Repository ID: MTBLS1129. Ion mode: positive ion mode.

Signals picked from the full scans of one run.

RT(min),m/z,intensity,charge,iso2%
4.18,566.079,2.6e4,-,-
4.18,969.858,2.5e4,-,-
4.18,788.291,2.5e4,-,-
4.18,566.623,2.3e4,-,-
4.19,661.233,6.6e4,3,-
4.19,575.637,6.4e4,-,-
4.19,568.932,6.3e4,-,-
4.19,654.233,5.6e4,-,-
4.19,661.405,5.0e4,3,-
4.19,567.933,4.8e4,-,-
4.19,575.216,4.7e4,-,-
4.19,788.886,4.7e4,-,-
4.19,788.092,4.7e4,-,-
4.19,568.083,4.5e4,-,-
4.19,571.933,4.3e4,-,-
4.19,569.208,4.2e4,-,-
4.19,563.624,4.0e4,-,-
4.19,563.917,4.0e4,-,-
4.19,576.482,3.9e4,-,-
4.19,569.780,3.9e4,-,-
4.19,659.916,3.9e4,-,-
4.19,568.502,3.9e4,-,-
4.19,664.242,3.8e4,-,-
4.19,797.688,3.8e4,1,-
4.19,787.894,3.8e4,-,-
4.19,662.231,3.8e4,1,-
4.19,568.229,3.7e4,-,-
4.19,797.889,3.7e4,-,-
4.19,579.484,3.6e4,-,-
4.19,566.349,3.6e4,-,-
4.19,575.354,3.5e4,-,-
4.19,569.919,3.3e4,-,-
4.19,570.203,3.2e4,-,-
4.19,657.087,3.1e4,-,-
4.19,796.695,3.1e4,-,-
4.19,789.287,3.1e4,-,-
4.19,578.636,3.0e4,-,-
4.19,788.690,2.9e4,-,-
4.19,576.629,2.9e4,-,-
4.19,563.490,2.8e4,-,-
4.19,566.776,2.8e4,-,-
4.19,991.610,2.8e4,-,-
4.19,659.411,2.8e4,-,-
4.19,669.090,2.6e4,-,-
4.19,578.484,2.4e4,-,-
4.19,577.633,2.0e4,-,-
4.19,574.784,6.5e4,-,-
4.19,582.073,6.3e4,-,-
4.19,581.788,5.9e4,-,-
4.19,674.596,5.7e4,2,-
4.19,578.786,5.1e4,-,-
4.19,581.506,4.9e4,-,-
4.19,666.921,4.9e4,3,-
4.19,675.913,4.8e4,3,-
4.19,582.216,4.8e4,-,-
4.19,676.095,4.5e4,-,-
4.19,574.235,4.3e4,-,-
4.19,582.780,4.2e4,1,-
4.19,582.937,4.0e4,-,-
4.19,578.934,3.9e4,-,-
4.19,576.346,3.7e4,-,-
4.19,668.412,3.5e4,3,-
4.19,578.086,3.5e4,-,-
4.19,582.503,3.4e4,-,-
4.19,796.902,3.2e4,-,-
4.19,805.705,3.2e4,-,-
4.19,572.786,3.2e4,-,-
4.19,579.631,3.2e4,-,-
4.19,669.238,3.1e4,-,-
4.19,678.917,3.1e4,-,-
4.19,675.595,3.1e4,-,-
4.19,579.779,3.0e4,-,-
4.19,664.092,2.9e4,-,-
4.19,797.100,2.8e4,-,-
4.19,576.208,2.8e4,-,-
4.19,666.753,2.7e4,-,-
4.19,574.085,2.5e4,-,-
4.19,797.489,2.5e4,-,-
4.19,585.483,2.2e4,-,-
4.19,676.893,2.1e4,-,-
4.20,587.798,6.4e4,-,-
4.20,587.511,6.3e4,-,-
4.20,593.804,6.1e4,-,-
4.20,582.633,5.7e4,-,-
4.20,588.364,5.5e4,-,-
4.20,581.082,5.3e4,-,-
4.20,594.795,5.2e4,-,-
4.20,683.253,5.2e4,-,-
4.20,681.766,5.1e4,3,-
4.20,588.076,5.0e4,-,-
4.20,588.216,4.8e4,-,-
4.20,682.757,4.8e4,3,-
4.20,586.798,4.5e4,-,-
4.20,588.503,4.3e4,-,-
4.20,580.655,4.1e4,-,-
4.20,588.788,4.0e4,-,-
4.20,587.943,3.8e4,-,-
4.20,806.695,3.4e4,-,-
4.20,674.096,3.4e4,3,-
4.20,580.803,3.3e4,-,-
